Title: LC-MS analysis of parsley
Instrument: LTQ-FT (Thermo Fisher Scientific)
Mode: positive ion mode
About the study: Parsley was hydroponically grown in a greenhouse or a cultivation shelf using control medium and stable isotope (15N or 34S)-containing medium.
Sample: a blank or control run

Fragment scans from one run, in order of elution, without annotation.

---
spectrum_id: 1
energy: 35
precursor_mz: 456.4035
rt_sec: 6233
masses: [261.1827,266.9920,281.1305,326.2435,343.1929,368.3644,370.9891,375.2936,382.0085,384.2163,392.9183,400.3223,407.0922,413.2876,420.8669,425.2381,438.3867,439.2967]
heights: [20,16,19,12,15,28,13,15,13,13,19,58,39,14,17,40,100,48]

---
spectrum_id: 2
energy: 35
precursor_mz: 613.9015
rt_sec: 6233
masses: [310.9740,351.2287,411.2086,425.2618,439.4798,441.4400,481.3008,495.4205,511.3327,525.2014,539.3672,546.2396,551.9363,553.3541,555.3926,569.6253,581.6363,595.3574]
heights: [50,31,43,43,33,37,46,38,52,45,62,33,32,100,74,33,48,96]

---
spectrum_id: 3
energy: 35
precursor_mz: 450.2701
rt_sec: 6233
masses: [136.9211,177.1107,178.0598,235.2238,258.7178,290.1779,306.2052,310.2585,336.1987,349.2288,362.3783,390.4636,391.4060,392.3910,404.3183,405.3241,414.1920,432.2722]
heights: [10,23,10,10,11,10,12,12,9,11,28,11,51,23,15,15,35,100]

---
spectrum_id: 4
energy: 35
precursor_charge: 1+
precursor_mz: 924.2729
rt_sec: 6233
masses: [419.3868,527.4799,563.9228,595.5312,639.3472,695.4698,723.8445,770.5566,795.6812,797.7992,810.0061,837.2589,863.8726,865.7186,877.9383,893.8855,906.7194,907.6176]
heights: [25,21,28,37,21,67,41,44,26,22,59,33,100,23,36,35,75,34]

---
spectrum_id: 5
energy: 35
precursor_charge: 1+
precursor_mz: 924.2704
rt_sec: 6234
masses: [321.2485,486.3749,551.7322,572.4945,667.4797,669.7196,685.8959,705.6194,796.6580,837.5322,838.4528,839.9743,847.4168,851.7865,867.5571,868.6640,907.9366,909.2834]
heights: [29,16,37,47,18,52,21,19,20,54,62,25,36,26,24,38,100,17]

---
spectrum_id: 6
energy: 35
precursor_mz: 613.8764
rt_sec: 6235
masses: [309.2257,323.2137,351.3161,383.2076,423.1906,439.4449,469.2759,481.3581,483.1390,493.3708,513.4660,525.3721,539.4099,553.3812,555.3885,567.2739,595.3687,596.4187]
heights: [51,24,40,24,26,37,26,25,44,26,29,26,55,100,49,34,91,39]

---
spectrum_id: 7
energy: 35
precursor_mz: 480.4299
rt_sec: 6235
masses: [252.9535,320.9047,336.3810,350.3864,392.1725,406.2500,418.3915,419.3214,420.3477,421.3747,422.2281,423.3322,434.4558,435.1563,444.3752,445.0846,462.3602,463.2025]
heights: [10,11,9,13,35,9,11,12,42,13,23,15,12,10,23,18,100,34]

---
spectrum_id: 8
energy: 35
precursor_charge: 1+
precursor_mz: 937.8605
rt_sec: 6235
masses: [417.0812,426.3994,431.3354,449.1770,516.3867,589.6558,669.2116,777.9260,786.2830,793.6163,797.2614,805.5643,807.5849,822.0002,877.2065,879.7410,892.5330,920.3433]
heights: [100,19,65,43,19,16,30,18,27,29,21,45,27,28,25,24,24,34]

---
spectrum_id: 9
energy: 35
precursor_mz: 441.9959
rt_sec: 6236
masses: [180.9812,197.0440,237.2157,267.2174,269.1785,281.0852,295.1066,309.1911,311.3479,315.2138,353.3055,367.3455,367.9788,368.9046,381.1966,383.2447,410.2505,423.3700]
heights: [28,42,31,51,31,37,26,33,41,44,76,57,100,43,81,52,33,100]

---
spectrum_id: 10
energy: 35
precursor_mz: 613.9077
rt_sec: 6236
masses: [295.3323,365.3437,381.2150,425.3651,439.3290,441.2465,469.2397,481.2175,483.3983,513.3783,525.2935,539.3143,553.4611,555.2995,567.3849,569.6860,595.4230,596.1941]
heights: [40,36,29,32,54,40,33,31,36,37,50,83,95,51,58,30,100,33]

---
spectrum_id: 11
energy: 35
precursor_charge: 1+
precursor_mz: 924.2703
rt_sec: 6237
masses: [425.4101,545.6910,594.4503,602.5557,611.8151,632.3722,641.2336,709.5295,783.4814,810.6694,812.5388,825.5882,837.6180,858.2173,864.1261,868.7919,907.5083,908.9017]
heights: [25,27,29,44,28,33,32,40,31,24,53,47,31,26,35,26,64,100]

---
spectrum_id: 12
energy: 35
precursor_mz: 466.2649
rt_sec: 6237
masses: [221.1149,252.1399,267.2848,321.1838,352.1426,364.3196,366.3479,378.1881,379.2904,405.8840,408.3132,412.2899,416.7742,422.2179,435.1392,447.6678,448.4277,449.2893]
heights: [18,29,22,22,23,34,33,37,26,29,42,20,22,16,21,79,100,36]

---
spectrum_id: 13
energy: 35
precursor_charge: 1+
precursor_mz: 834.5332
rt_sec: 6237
masses: [313.3787,335.2579,355.1845,539.2891,561.3530,573.5542,590.5936,591.3917,732.7375,745.6434,771.9108,774.5817,776.3694,781.3403,799.2510,815.3829,816.6041,817.3004]
heights: [36,24,17,31,36,100,13,30,13,19,17,16,25,14,30,18,29,71]

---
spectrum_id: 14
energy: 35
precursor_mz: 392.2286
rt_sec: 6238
masses: [124.9296,148.8333,192.1623,206.2122,258.2464,280.2398,304.3134,318.3779,330.1024,332.3586,333.3807,334.2928,346.3669,348.3908,361.0247,362.2423,374.4394,375.3501]
heights: [8,15,16,11,8,14,15,12,21,19,31,56,7,16,9,10,100,15]

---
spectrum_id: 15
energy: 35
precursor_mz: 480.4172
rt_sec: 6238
masses: [292.2332,294.0542,308.3204,320.7453,326.2973,362.2656,392.2643,417.2687,418.3606,419.3413,420.4113,422.3565,423.3737,431.3202,434.3440,449.3365,462.3242,463.2920]
heights: [11,9,9,9,11,10,20,10,15,18,40,19,11,10,21,17,100,20]

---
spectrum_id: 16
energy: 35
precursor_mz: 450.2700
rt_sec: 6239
masses: [195.1985,197.0502,278.3335,279.2853,336.0466,346.3466,350.1229,360.2867,362.3067,363.2614,390.2719,391.2563,392.3841,406.3468,414.2782,415.1001,432.1723,433.0956]
heights: [11,11,19,14,19,12,11,22,49,13,31,42,47,27,12,17,100,28]

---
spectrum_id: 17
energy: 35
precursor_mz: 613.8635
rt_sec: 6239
masses: [279.0627,293.2656,351.3477,366.9877,369.3123,381.1368,411.3218,425.3459,441.3569,481.2855,525.3625,539.2844,553.3410,555.4631,564.2172,569.4311,595.3867,596.2625]
heights: [27,27,39,33,35,33,28,32,27,44,100,98,51,41,29,34,84,47]

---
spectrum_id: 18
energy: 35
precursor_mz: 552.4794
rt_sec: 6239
masses: [269.1699,422.4407,434.3218,445.3578,450.3838,478.2676,490.6583,492.1236,493.1546,494.3431,495.3356,496.3378,503.3339,507.1601,517.2703,521.2961,534.3472,535.4218]
heights: [16,25,17,13,15,21,17,77,11,20,30,36,14,21,17,31,100,74]

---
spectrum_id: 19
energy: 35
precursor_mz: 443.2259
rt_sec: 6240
masses: [181.0715,191.1057,197.0944,237.1969,251.1980,255.1935,283.1297,295.3328,309.2188,311.2057,315.1992,317.2728,331.1277,355.0820,369.1026,383.0783,385.1973,425.2607]
heights: [29,28,33,44,22,83,40,45,29,100,35,25,28,20,54,24,24,55]

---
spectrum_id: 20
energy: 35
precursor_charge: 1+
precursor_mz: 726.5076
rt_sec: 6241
masses: [422.1602,436.2277,477.5840,568.3802,638.5936,647.7158,659.6063,666.4595,676.6781,677.4363,681.4630,682.5816,691.1983,694.3484,695.3631,707.8793,708.8198,709.8423]
heights: [20,21,22,35,16,18,23,37,32,23,20,18,19,17,68,42,100,23]

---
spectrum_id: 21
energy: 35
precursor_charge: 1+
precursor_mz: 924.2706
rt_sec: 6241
masses: [299.2471,611.5573,648.4706,672.6362,683.8683,714.0588,754.5253,795.6199,797.0043,824.8865,837.5416,839.2047,841.6026,853.4407,861.5633,866.6655,868.4030,908.4730]
heights: [22,20,41,23,25,62,31,34,58,36,50,21,30,21,24,56,28,100]

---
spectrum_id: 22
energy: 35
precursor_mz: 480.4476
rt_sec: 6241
masses: [292.3360,294.2142,353.1970,362.4021,391.2714,392.2525,393.3023,417.1151,418.3005,420.3764,423.4881,434.4681,435.3612,436.5274,444.7095,449.2413,462.3048,463.3710]
heights: [8,16,9,8,14,11,16,12,15,39,14,9,13,10,22,14,100,34]

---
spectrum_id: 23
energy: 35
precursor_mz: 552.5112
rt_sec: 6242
masses: [235.0033,363.3188,406.2687,420.4012,434.4222,464.3710,476.7838,478.2404,490.4612,492.3968,493.4044,494.5523,496.3354,503.2901,516.4085,520.7482,534.3536,535.4384]
heights: [12,15,12,11,14,15,17,24,11,57,13,20,39,25,18,14,100,31]

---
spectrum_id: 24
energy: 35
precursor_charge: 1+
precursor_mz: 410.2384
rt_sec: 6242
masses: [196.0088,203.0501,238.1083,271.2435,276.1475,278.0122,292.2867,304.1290,308.2269,312.3662,322.1108,330.3266,348.3379,352.2820,373.4270,374.4020,390.3441,392.3683]
heights: [7,9,8,11,10,7,10,13,10,11,18,7,7,20,8,8,8,100]

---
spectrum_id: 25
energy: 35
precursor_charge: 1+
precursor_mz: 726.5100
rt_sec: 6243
masses: [423.2161,424.3987,460.4512,512.0245,519.8093,523.5594,576.7463,594.6129,595.6773,639.1727,647.4180,665.4923,677.6238,694.5043,695.3956,707.4988,708.6250,709.8033]
heights: [20,16,16,19,17,16,15,22,16,26,18,20,19,33,62,31,100,19]

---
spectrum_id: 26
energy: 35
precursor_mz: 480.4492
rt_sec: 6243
masses: [279.9122,349.3223,350.1919,376.3164,382.3584,392.2939,405.8444,406.4875,418.3099,420.1665,422.3459,423.3094,430.9171,434.5191,444.3728,445.0838,462.2372,463.1856]
heights: [11,10,13,10,10,8,10,9,14,62,23,9,14,19,13,12,100,51]

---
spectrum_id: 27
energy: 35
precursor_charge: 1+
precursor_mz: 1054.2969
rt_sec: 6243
masses: [320.1376,461.4657,569.3256,599.5917,602.5900,705.5731,707.6696,795.7307,817.7252,841.7679,881.7997,891.6992,933.5134,965.5989,986.1737,995.7755,997.5764,1035.8417]
heights: [18,19,19,27,25,24,19,28,19,19,34,22,35,48,22,32,28,100]

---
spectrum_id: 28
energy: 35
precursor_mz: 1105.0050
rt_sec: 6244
masses: [357.1377,532.3846,643.1802,694.4806,700.3424,717.6647,741.0662,784.9851,802.7719,838.4618,856.7058,857.6796,872.7068,1016.7800,1019.7184,1040.7480,1072.4640,1086.9958]
heights: [44,53,45,68,71,88,59,67,43,82,62,79,43,41,100,42,61,67]

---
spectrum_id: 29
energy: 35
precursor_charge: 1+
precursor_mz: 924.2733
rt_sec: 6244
masses: [433.2383,473.4103,513.3619,594.2596,611.6239,613.6094,631.3911,669.3023,702.1137,737.7470,797.6451,837.1251,837.8967,865.1868,865.8477,867.8306,882.1783,907.8971]
heights: [17,12,16,19,23,11,26,18,18,16,17,11,49,35,31,74,15,100]

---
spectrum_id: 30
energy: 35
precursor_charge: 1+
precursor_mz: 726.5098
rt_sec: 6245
masses: [478.5749,510.2618,580.2799,585.1279,597.6099,638.1253,639.4015,647.6228,666.4631,667.4110,669.7343,676.5861,681.5860,682.6678,695.1575,707.8298,708.6519,709.5644]
heights: [16,23,14,27,19,23,39,28,58,42,18,46,13,26,100,35,57,45]

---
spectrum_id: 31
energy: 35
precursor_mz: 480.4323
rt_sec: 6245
masses: [239.1162,295.2434,304.1674,306.9022,321.8803,349.4136,350.1783,362.2360,366.3628,375.3508,392.3773,418.4371,420.3750,423.4314,444.2840,449.3206,462.2833,463.2163]
heights: [9,9,7,8,15,11,12,12,13,8,10,14,48,16,17,10,100,41]

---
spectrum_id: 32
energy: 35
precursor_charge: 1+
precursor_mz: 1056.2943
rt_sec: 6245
masses: [423.2216,531.3193,615.3660,657.5410,662.4960,685.6474,705.4645,819.7968,903.6157,925.4226,937.6410,962.4690,977.6284,984.0466,995.6935,997.8420,998.9464,1038.0212]
heights: [30,23,44,24,25,37,40,42,22,22,34,28,22,52,66,100,25,62]

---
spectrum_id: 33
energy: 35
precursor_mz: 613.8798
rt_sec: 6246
masses: [309.0524,367.2480,381.3289,407.1062,425.1815,441.2611,469.3054,481.1595,483.2395,513.4934,525.3441,539.3670,553.3330,555.3626,567.3982,585.4728,595.3712,596.1955]
heights: [46,62,48,48,74,59,33,62,36,51,50,36,87,42,39,32,100,34]

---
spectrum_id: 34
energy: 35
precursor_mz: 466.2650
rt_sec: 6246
masses: [265.9842,308.1868,309.0440,318.2279,377.3144,378.3741,392.1661,394.4861,404.4341,405.8909,407.4680,408.3306,420.2550,430.2103,430.9469,435.1078,448.3791,449.1681]
heights: [17,15,14,12,16,18,13,15,16,39,43,60,25,21,23,25,100,26]

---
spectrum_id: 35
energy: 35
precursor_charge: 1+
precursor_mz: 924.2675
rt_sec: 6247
masses: [400.2320,436.4951,548.1639,561.7181,605.5754,619.7518,621.5233,674.8857,752.0436,804.5374,823.9373,836.7629,851.9753,863.4772,879.0123,896.9016,905.7772,907.0585]
heights: [31,38,61,38,45,59,56,90,39,42,52,38,45,77,69,81,100,57]

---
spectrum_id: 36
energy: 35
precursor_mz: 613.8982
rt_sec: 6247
masses: [208.9976,253.2253,295.2209,367.3535,381.2916,383.2668,425.1392,441.2595,483.4598,525.3219,539.3881,553.4103,555.6439,569.6605,577.4102,581.3527,595.4188,596.4154]
heights: [29,35,29,52,27,37,30,25,45,51,58,100,49,32,24,27,65,36]

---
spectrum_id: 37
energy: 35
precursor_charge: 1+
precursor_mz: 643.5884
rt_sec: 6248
masses: [267.1306,323.0979,335.2692,369.1323,381.3235,437.3981,453.2985,455.3469,527.3762,539.2841,541.5306,555.4599,569.3282,583.3775,585.5198,597.6204,599.5641,625.6348]
heights: [11,11,11,15,14,13,11,11,28,14,13,40,14,32,87,11,32,100]

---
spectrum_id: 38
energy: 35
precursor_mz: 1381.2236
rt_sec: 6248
masses: [394.8026,493.3712,532.5811,716.1335,789.5926,792.3617,851.9141,880.2428,909.4337,925.3674,969.2257,996.9164,1036.7740,1082.9846,1108.5864,1139.4890,1262.4082,1318.0178]
heights: [31,18,30,31,31,100,31,27,16,62,43,43,55,44,51,46,38,18]

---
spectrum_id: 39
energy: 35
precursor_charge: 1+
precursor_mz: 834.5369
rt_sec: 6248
masses: [267.1479,313.3230,317.2141,335.3270,357.0772,502.4399,518.4003,539.0452,561.2249,573.4756,590.8051,591.4453,774.7065,775.5224,776.6302,799.1201,816.5643,817.3568]
heights: [15,51,16,50,12,20,17,30,37,87,21,79,40,12,13,33,50,100]

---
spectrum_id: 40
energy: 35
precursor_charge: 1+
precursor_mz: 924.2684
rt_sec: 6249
masses: [477.4576,508.4612,625.3113,635.4628,643.3044,652.4448,677.5765,724.5247,725.9460,794.6515,808.5602,826.9921,849.2736,861.4052,869.1279,879.8894,880.7858,906.6494]
heights: [36,24,24,31,28,28,100,36,73,48,34,24,69,58,63,83,61,86]

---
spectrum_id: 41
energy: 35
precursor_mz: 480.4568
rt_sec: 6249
masses: [211.1687,264.2166,292.2424,307.3178,325.3439,379.2102,392.2815,394.2916,405.8670,419.4675,420.3521,422.3337,434.3894,435.2952,436.2267,444.7577,462.2702,463.1682]
heights: [12,10,10,11,9,21,22,13,15,15,37,20,16,16,18,17,100,43]

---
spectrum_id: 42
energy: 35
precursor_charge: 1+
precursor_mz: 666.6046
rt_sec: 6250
masses: [311.3384,453.3265,455.9811,462.3380,534.5186,564.3993,594.4133,603.6289,606.3930,608.6758,617.5251,620.4692,621.3873,623.5822,630.6136,631.6695,648.4377,649.4191]
heights: [35,15,15,14,17,13,15,16,42,15,25,13,16,16,14,12,100,19]

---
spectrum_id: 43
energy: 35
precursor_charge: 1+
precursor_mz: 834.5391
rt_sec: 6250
masses: [261.0889,313.3074,335.4020,487.1642,539.4171,561.2280,573.5084,591.4276,618.1053,634.7442,644.1572,646.5109,774.4717,776.5490,788.5821,799.5460,816.2654,817.2927]
heights: [19,40,45,11,46,23,77,56,11,12,13,14,37,15,13,57,46,100]

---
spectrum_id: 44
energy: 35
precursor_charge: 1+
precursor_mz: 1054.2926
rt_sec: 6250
masses: [431.4300,560.6021,642.4655,685.4270,806.8499,826.6169,852.3823,871.5096,882.9380,895.1597,921.4500,951.5109,966.2725,994.8533,996.5642,1008.8909,1036.7542,1037.8540]
heights: [40,82,55,62,44,41,46,35,62,49,49,47,37,51,72,67,100,80]

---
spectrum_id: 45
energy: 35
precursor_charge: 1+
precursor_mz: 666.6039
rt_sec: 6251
masses: [311.3886,390.7751,411.0541,434.4881,450.8627,552.2953,560.5791,578.3660,592.3771,599.6016,604.5082,606.5221,610.2689,620.7944,622.4163,630.1054,648.3752,649.3587]
heights: [37,22,19,26,17,33,20,20,18,19,24,100,17,24,15,28,64,56]

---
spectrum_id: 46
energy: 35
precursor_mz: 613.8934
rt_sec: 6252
masses: [251.1241,294.9235,381.3358,423.4167,425.2361,427.3059,441.4858,469.4335,481.3077,483.3763,509.3627,525.2097,539.2683,552.8132,553.4682,555.5767,569.4960,595.4747]
heights: [20,21,24,27,22,26,21,24,44,24,21,64,25,29,43,40,29,100]

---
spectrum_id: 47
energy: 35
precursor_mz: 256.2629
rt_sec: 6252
masses: [80.9683,83.0582,88.0242,97.0425,100.0265,101.9900,110.9758,116.0258,121.0670,130.0628,135.0324,144.1678,158.0784,172.1316,186.1079,214.1755,228.2078,238.1130]
heights: [5,6,98,8,9,100,4,40,6,24,6,14,16,18,25,11,5,7]

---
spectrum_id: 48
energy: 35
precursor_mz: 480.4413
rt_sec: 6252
masses: [266.2489,293.2489,335.1409,364.1452,377.1799,392.3242,393.4524,403.3553,406.0957,418.3944,419.2544,420.3600,422.4898,423.1866,435.6689,445.1947,449.1857,462.4124]
heights: [11,18,13,13,16,23,13,13,15,12,12,65,18,13,13,16,17,100]

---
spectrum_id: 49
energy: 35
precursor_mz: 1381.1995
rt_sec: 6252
masses: [647.7203,662.5455,724.4434,779.4163,881.9479,974.7969,1010.9813,1017.1387,1030.5175,1180.1118,1190.6537,1193.9406,1234.5691,1246.9180,1262.8872,1279.3806,1336.8784,1363.0739]
heights: [30,66,72,81,93,55,77,81,39,37,64,56,56,48,100,67,71,48]

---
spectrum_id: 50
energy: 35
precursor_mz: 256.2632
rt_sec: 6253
masses: [82.9138,85.0069,88.0253,95.0506,96.9444,99.9746,102.0351,106.9078,110.9498,116.0523,130.0977,144.0422,149.0034,158.1236,172.1785,186.1954,200.1957,214.2429]
heights: [5,4,100,6,7,6,76,8,7,46,19,19,5,14,13,18,13,7]

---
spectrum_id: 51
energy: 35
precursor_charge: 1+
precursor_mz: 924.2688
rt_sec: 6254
masses: [345.3624,489.4543,597.3845,665.5467,697.5854,713.4388,741.4977,763.3339,766.7621,820.0129,837.6783,862.8292,864.1816,868.1287,881.8758,895.5688,906.7054,907.6415]
heights: [31,19,47,15,35,15,19,36,23,15,21,18,16,40,28,27,45,100]

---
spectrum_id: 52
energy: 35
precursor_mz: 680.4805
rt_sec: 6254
masses: [347.3101,491.9524,494.3588,506.3365,521.7151,532.5709,533.6057,566.7711,578.4990,592.5308,606.2138,613.2062,617.4141,620.5368,631.1948,649.0522,662.4255,663.4301]
heights: [11,7,9,7,8,13,10,8,9,11,6,8,9,23,16,7,100,8]

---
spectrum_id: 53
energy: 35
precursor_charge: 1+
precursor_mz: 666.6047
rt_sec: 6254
masses: [249.1939,311.8516,420.3490,492.4469,522.2825,578.2891,579.6915,592.4444,599.3411,603.3828,605.4438,606.4138,610.2792,617.5394,620.4194,630.3598,648.4908,649.4850]
heights: [16,15,20,28,18,35,25,23,13,15,15,72,26,35,15,14,100,37]

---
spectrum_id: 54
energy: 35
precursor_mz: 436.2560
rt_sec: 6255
masses: [150.0919,211.1836,222.1115,223.0882,238.0681,249.2156,264.2348,275.0537,322.1073,337.9419,348.2163,375.3231,376.9312,377.9743,379.3152,394.0988,417.4039,418.3859]
heights: [10,19,23,21,8,11,10,8,11,9,18,15,16,53,24,16,79,100]

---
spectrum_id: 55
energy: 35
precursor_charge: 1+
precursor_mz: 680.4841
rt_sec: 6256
masses: [392.1376,446.1593,448.0435,462.5051,464.2926,489.3954,549.9711,578.4949,585.2281,588.4177,590.3941,606.3250,617.7563,620.4243,644.7729,648.5008,661.3426,662.3630]
heights: [8,7,10,8,8,7,13,7,8,11,11,12,10,18,8,7,8,100]

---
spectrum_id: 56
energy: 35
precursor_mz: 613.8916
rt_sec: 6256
masses: [283.0217,293.1433,307.1577,309.1922,353.2265,409.3214,425.3123,439.2848,481.2928,483.1705,497.2564,525.4288,539.2344,553.3397,555.4599,569.7645,595.5059,596.6794]
heights: [20,20,24,22,24,29,47,26,47,43,23,46,39,76,37,27,100,34]

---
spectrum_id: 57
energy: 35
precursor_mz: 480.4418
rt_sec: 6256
masses: [266.1212,277.1860,308.2556,348.3668,362.4274,379.1386,392.3603,393.2923,419.3927,420.5115,421.3935,422.4086,423.3148,426.8294,444.4424,449.1350,462.2804,463.0785]
heights: [17,25,32,19,26,16,43,30,31,29,38,66,25,17,22,40,100,52]

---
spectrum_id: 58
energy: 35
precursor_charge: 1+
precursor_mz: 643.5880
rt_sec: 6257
masses: [237.1178,267.0160,311.1210,323.2532,337.2906,381.2989,397.2582,439.3230,455.4084,513.3107,543.2704,555.5477,569.2684,583.3907,585.5986,599.5215,625.4866,626.4698]
heights: [13,13,15,13,16,15,15,14,14,15,21,43,31,38,100,47,76,18]

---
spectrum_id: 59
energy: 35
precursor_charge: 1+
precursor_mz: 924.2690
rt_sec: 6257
masses: [467.2741,608.4989,628.9899,664.6820,669.6025,676.8004,729.1857,759.5132,763.8062,795.8445,835.8533,837.8742,863.8562,867.8850,868.8721,881.8815,888.6906,907.6356]
heights: [18,24,40,28,26,18,23,23,26,63,49,34,23,43,31,96,26,100]

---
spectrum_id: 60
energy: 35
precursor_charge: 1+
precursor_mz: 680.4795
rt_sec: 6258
masses: [366.7559,368.3606,448.0911,476.3917,506.2623,549.4025,559.4577,568.4538,594.5834,606.4675,608.5214,620.5500,621.4842,622.4644,624.2350,634.5706,661.8080,662.4981]
heights: [14,20,15,24,18,16,20,18,18,23,16,55,19,30,17,41,45,100]
